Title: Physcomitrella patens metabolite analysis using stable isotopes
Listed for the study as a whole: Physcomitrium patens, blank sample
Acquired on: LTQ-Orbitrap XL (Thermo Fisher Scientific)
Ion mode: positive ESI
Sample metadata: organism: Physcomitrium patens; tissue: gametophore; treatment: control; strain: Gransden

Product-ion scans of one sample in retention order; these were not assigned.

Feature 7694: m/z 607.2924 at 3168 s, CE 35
473.285	21
547.300	999
548.331	346
575.319	50
579.396	25

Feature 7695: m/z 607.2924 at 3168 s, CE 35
547.348	999
548.319	350
575.304	55
576.297	20
579.285	23

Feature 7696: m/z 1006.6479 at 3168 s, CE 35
365.409	271
373.448	253
387.463	400
461.552	286
569.369	180
606.153	672
632.794	231
637.664	644
663.003	165
665.234	687
696.651	401
698.678	353
712.340	616
739.657	263
748.811	400
801.684	551
826.878	906
850.303	576
861.699	399
863.680	459
888.729	253
905.926	999
908.485	921
922.329	900
959.732	363
963.705	198
977.864	680
988.248	334

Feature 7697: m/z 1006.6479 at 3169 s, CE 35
287.164	220
363.376	279
371.757	223
390.163	192
573.575	368
582.333	187
604.313	331
616.023	190
653.700	210
677.354	370
697.204	415
699.487	398
702.885	337
713.296	381
723.562	235
773.558	541
800.239	248
816.690	362
860.682	454
865.183	281
908.462	258
920.966	348
921.796	438
923.286	210
959.834	394
978.847	480
988.426	434
989.587	999

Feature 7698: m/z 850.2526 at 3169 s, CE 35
251.148	50
265.142	110
267.040	276
281.130	318
325.193	62
327.101	61
341.193	238
355.146	999
369.183	40
370.976	114
385.800	43
429.028	184
445.074	266
450.192	55
502.760	129
504.367	36
519.089	62
535.630	34
576.484	79
577.295	40
636.131	35
689.314	66
717.713	45
750.595	75
796.570	74
814.138	549
814.791	283
831.669	57

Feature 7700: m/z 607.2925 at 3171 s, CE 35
547.359	999
548.307	379
549.417	20
575.313	43
576.400	22

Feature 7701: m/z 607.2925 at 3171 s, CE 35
547.421	999
548.318	365
575.276	54
576.347	22
579.360	25

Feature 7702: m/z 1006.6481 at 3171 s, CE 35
313.247	118
384.793	339
403.215	288
461.395	50
569.442	101
599.617	256
602.306	127
662.536	239
664.906	192
665.824	219
680.934	188
684.314	230
686.096	398
697.479	290
711.455	76
817.538	146
830.561	306
835.731	259
892.486	544
935.356	427
956.225	318
957.088	200
962.084	85
962.688	999
988.768	372

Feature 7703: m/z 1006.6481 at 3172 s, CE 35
361.311	643
461.067	251
487.564	148
573.240	234
574.640	148
581.679	176
589.716	225
604.648	170
624.470	311
659.773	221
666.816	251
697.387	999
699.571	427
727.731	286
736.807	239
738.472	193
763.699	194
771.581	259
809.261	185
823.362	230
825.887	313
848.764	246
907.469	334
919.523	371
945.976	259
961.345	571
989.133	397
989.791	733

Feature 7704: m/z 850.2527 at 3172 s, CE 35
251.140	85
265.016	110
266.856	172
281.194	217
297.085	62
340.969	183
355.097	999
370.938	259
429.040	210
431.516	60
445.107	183
502.847	145
517.518	36
519.268	54
521.470	45
548.013	77
555.584	34
576.641	31
613.206	48
631.331	45
635.206	72
636.430	46
768.705	32
796.726	60
798.144	93
814.058	361
814.992	73
831.739	118

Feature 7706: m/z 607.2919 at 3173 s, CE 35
547.350	999
548.335	335
549.321	20
575.255	55
576.354	23
579.366	25

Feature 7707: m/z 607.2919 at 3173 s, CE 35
547.395	999
548.311	356
549.336	20
575.308	48
579.395	21

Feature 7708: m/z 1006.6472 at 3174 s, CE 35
505.202	370
573.316	127
639.781	725
652.515	404
695.631	548
697.530	939
711.435	249
713.827	175
736.457	187
750.607	126
751.570	251
791.234	232
792.725	394
807.142	639
859.773	246
869.566	212
875.742	704
878.214	239
888.405	368
899.578	530
904.194	810
919.240	259
936.102	136
937.044	456
947.505	136
970.475	309
987.724	999
988.766	184

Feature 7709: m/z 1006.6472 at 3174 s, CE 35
361.187	306
373.296	269
425.388	412
487.578	646
569.674	179
573.551	463
620.181	404
641.726	299
647.899	848
663.445	168
666.577	633
695.737	413
697.591	900
698.456	245
705.622	266
713.715	812
715.412	223
773.860	341
804.548	350
864.698	269
893.541	168
917.943	205
919.623	492
935.914	999
938.040	351
943.822	351
947.884	164
963.683	762

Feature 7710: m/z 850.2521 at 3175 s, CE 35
248.970	119
251.004	66
267.087	305
281.160	177
297.015	179
298.961	71
327.114	145
341.049	376
355.102	999
371.103	351
429.000	394
445.048	334
479.583	76
503.082	347
528.092	178
535.378	77
576.203	95
593.704	124
636.081	72
648.559	68
743.512	87
766.972	69
798.982	87
814.032	295
814.693	679
831.590	186
832.718	70
833.711	119

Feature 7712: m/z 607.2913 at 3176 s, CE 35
547.341	999
548.304	359
575.337	48
576.325	21
579.371	26

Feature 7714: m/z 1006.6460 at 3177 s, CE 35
455.480	284
485.046	360
503.696	560
555.187	486
607.391	531
665.656	504
682.565	174
687.893	526
711.493	501
723.780	441
743.781	793
746.464	228
850.477	864
875.875	227
886.521	550
891.486	578
921.670	414
928.637	535
936.748	379
987.598	999

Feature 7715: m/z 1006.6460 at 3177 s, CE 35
361.341	219
374.245	250
666.568	234
667.787	190
679.318	240
697.500	432
723.610	425
789.427	322
807.530	276
810.211	190
825.738	317
834.877	254
852.543	425
861.392	168
877.669	447
879.337	297
905.711	325
909.801	286
919.874	623
920.812	201
922.943	361
934.987	365
939.504	375
944.059	347
946.947	792
949.886	187
971.729	602
989.822	999

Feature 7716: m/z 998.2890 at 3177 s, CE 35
327.147	220
341.376	316
355.097	208
371.073	350
491.110	304
547.830	348
571.450	351
684.491	355
687.672	276
691.581	226
700.979	246
707.481	379
712.183	220
727.499	242
766.653	390
785.457	373
795.788	249
895.584	357
896.330	228
911.613	234
914.340	518
927.707	420
936.689	261
941.509	233
961.050	818
962.140	772
962.832	269
979.525	999

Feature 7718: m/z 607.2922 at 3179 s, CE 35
547.305	999
548.328	362
575.237	54
579.351	29

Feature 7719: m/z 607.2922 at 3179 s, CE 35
547.354	999
548.332	355
549.341	21
575.278	52
576.353	21
579.318	34

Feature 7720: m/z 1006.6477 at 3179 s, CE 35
361.295	212
397.041	175
433.298	219
443.891	191
647.391	179
655.408	122
681.478	578
695.568	149
697.612	348
698.970	118
699.805	152
713.459	123
715.684	329
751.508	347
781.393	114
787.568	170
807.530	200
816.767	129
839.395	244
846.666	229
892.512	341
905.476	188
908.773	296
916.941	119
920.561	154
921.516	388
987.979	172
988.891	999

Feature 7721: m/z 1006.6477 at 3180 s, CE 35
316.393	283
481.340	335
491.397	316
558.814	215
605.435	659
609.050	525
616.363	407
683.488	585
696.731	304
699.625	243
714.395	594
739.998	262
755.132	338
769.585	346
773.489	465
779.902	238
851.903	364
862.095	291
889.713	168
909.564	500
921.457	212
923.774	667
943.711	342
946.838	149
961.554	429
971.252	148
988.721	321
989.611	999

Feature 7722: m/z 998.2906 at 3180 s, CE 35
341.129	308
355.070	166
356.995	237
446.003	222
489.553	297
495.930	189
521.361	156
647.891	454
662.307	330
669.525	136
671.293	190
693.744	324
699.526	89
715.815	122
806.663	220
842.841	104
851.634	106
854.557	382
866.392	319
867.680	200
877.779	127
901.637	104
927.810	388
936.479	430
939.814	338
961.470	268
962.451	999
979.632	963

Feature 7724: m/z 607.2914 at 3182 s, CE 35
473.266	23
547.310	999
548.371	392
575.374	59
576.321	23
579.320	40

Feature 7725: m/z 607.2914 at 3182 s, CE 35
547.382	999
548.311	364
549.329	20
575.278	57
576.332	23
579.316	34

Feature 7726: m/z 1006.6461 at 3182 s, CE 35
360.856	273
387.653	264
453.355	186
555.800	627
573.219	332
627.565	520
663.702	670
666.008	222
677.416	539
679.517	291
695.544	153
696.157	439
711.365	181
749.762	264
779.505	659
781.897	222
890.646	263
892.949	450
917.421	449
920.579	126
949.642	999
960.117	637
973.357	823

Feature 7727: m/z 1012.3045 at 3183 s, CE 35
429.034	23
545.445	41
707.427	999
708.396	224
849.590	54

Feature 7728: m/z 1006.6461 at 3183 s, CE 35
344.166	175
387.336	329
522.478	765
541.405	169
555.690	160
567.573	518
666.472	340
679.413	396
689.414	154
695.636	342
696.559	470
697.267	999
698.341	228
754.046	197
773.315	198
805.588	227
824.405	496
879.584	690
893.538	555
895.783	532
922.840	179
933.899	325
937.525	180
949.278	534
961.892	193
971.608	356
988.899	204
989.657	280

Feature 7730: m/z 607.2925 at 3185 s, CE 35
547.321	999
548.363	353
575.282	52
576.351	24
579.376	39

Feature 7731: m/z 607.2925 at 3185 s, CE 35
547.336	999
548.300	390
549.408	31
575.285	54
576.341	23
579.379	40

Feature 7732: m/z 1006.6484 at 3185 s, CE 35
317.265	147
391.455	230
520.547	170
541.106	239
581.161	301
619.668	323
639.649	270
677.821	245
681.610	315
685.981	202
695.642	493
698.182	544
711.650	205
763.795	165
783.412	228
803.067	188
809.846	208
880.375	205
897.275	202
903.519	238
915.829	163
917.379	251
921.460	999
939.062	147
946.093	243
959.767	637
970.767	283
988.603	150

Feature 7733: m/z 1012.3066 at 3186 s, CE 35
355.055	22
444.963	27
545.255	61
707.428	999
708.380	267
849.543	48

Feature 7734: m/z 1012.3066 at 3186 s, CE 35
281.158	20
324.936	138
326.207	22
341.021	127
341.922	21
355.046	203
356.218	20
371.028	104
415.021	36
428.911	327
430.046	42
444.951	114
502.816	168
503.898	68
518.856	38
545.231	60
546.333	87
707.531	681
708.420	999
709.469	297
850.735	40
851.650	30
961.697	40
962.467	61
963.275	48

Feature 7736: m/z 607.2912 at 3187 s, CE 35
473.284	20
547.337	999
548.301	342
575.356	55
579.321	31

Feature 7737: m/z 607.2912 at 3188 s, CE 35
547.286	999
548.339	459
549.377	31
575.348	54
576.352	27
579.326	34

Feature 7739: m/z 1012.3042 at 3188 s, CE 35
324.967	24
341.171	51
355.163	36
370.956	32
429.040	67
445.072	26
502.945	29
545.397	66
707.422	999
708.536	286
849.529	40
850.569	24

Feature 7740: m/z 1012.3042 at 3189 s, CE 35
325.099	26
327.154	31
340.985	94
341.986	28
355.066	132
355.981	59
370.995	131
371.972	31
428.886	151
429.839	49
444.820	81
502.012	21
502.940	58
503.922	26
546.225	71
674.892	21
707.439	590
708.392	999
709.472	232
715.458	67
847.524	28
850.955	27
961.817	34
962.773	22
963.622	86

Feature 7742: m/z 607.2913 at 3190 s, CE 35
547.349	999
548.319	342
575.270	50
579.350	31

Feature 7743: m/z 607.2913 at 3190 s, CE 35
547.287	999
548.315	460
549.360	37
575.307	55
576.313	26
579.317	31

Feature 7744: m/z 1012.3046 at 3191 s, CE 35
324.991	37
341.064	39
355.121	47
370.879	44
428.886	66
444.868	45
503.016	48
545.402	58
707.427	999
708.432	304

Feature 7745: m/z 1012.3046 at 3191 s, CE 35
324.994	152
326.390	34
327.272	25
340.919	156
342.039	60
355.088	135
356.049	60
370.818	163
372.146	30
403.221	29
406.145	31
415.040	43
429.096	130
430.091	43
444.965	65
446.018	110
502.828	68
545.375	39
546.533	80
655.626	25
661.375	22
707.466	726
708.428	999
709.417	290
850.567	67
961.920	21
963.126	54
996.634	24

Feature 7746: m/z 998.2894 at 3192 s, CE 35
283.130	91
325.076	101
350.889	155
358.668	189
400.131	132
403.187	64
444.970	155
503.082	94
545.160	161
626.812	257
654.542	60
696.137	251
701.499	142
706.390	170
714.536	159
717.578	60
729.479	292
743.739	469
807.665	221
811.592	119
813.334	90
825.494	422
884.608	117
916.847	82
943.431	160
951.559	115
962.375	999
979.963	477

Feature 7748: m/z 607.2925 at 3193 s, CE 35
547.316	999
548.343	350
575.383	48
579.325	29

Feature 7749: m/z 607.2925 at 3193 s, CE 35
547.339	999
548.354	386
549.304	32
575.343	56
576.284	31
579.268	22

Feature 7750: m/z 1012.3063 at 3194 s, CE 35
281.234	25
324.996	41
341.175	82
347.331	23
355.030	64
370.952	37
428.953	127
444.972	60
503.013	78
545.307	42
707.344	999
708.467	349
849.614	35
962.513	95

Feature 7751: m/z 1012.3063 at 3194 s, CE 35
281.195	55
325.052	187
326.027	46
340.957	237
341.998	124
355.027	271
356.008	115
371.004	163
428.901	390
429.920	161
444.936	118
445.971	51
502.975	78
519.160	34
545.402	84
546.351	62
702.680	30
707.553	548
708.400	999
709.586	112
735.298	21
850.702	102
881.904	23
961.780	24
962.877	161
969.316	28
996.584	31

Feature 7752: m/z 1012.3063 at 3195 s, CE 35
297.067	155
325.123	558
326.162	155
327.986	170
341.072	999
342.016	193
343.205	181
355.189	674
356.030	412
370.832	699
372.035	299
428.859	637
430.084	766
431.047	164
444.871	531
445.919	498
502.366	180
503.025	478
503.923	543
518.217	163
707.470	210
708.414	817
709.465	904
851.707	162
947.437	154
963.443	481
964.592	355
995.822	187

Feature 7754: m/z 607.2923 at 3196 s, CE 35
547.367	999
548.337	362
575.407	53
576.314	25
579.391	23

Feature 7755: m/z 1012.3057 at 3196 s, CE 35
281.031	27
325.067	55
327.051	25
341.008	138
355.150	113
370.997	34
405.067	36
429.048	198
444.884	110
503.087	40
518.803	34
545.389	35
546.405	27
707.393	999
708.394	266
849.725	66
919.816	20
962.507	40
967.892	21

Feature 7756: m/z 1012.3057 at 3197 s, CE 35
281.040	49
297.007	45
325.022	210
326.022	36
327.268	91
341.124	477
342.049	68
355.138	469
370.939	251
372.109	43
415.135	74
428.457	162
429.082	464
430.025	104
445.090	289
446.233	41
502.864	273
503.893	44
518.989	55
545.457	73
546.382	61
658.843	43
707.413	530
708.427	999
709.504	130
850.633	65
962.373	176
963.484	179
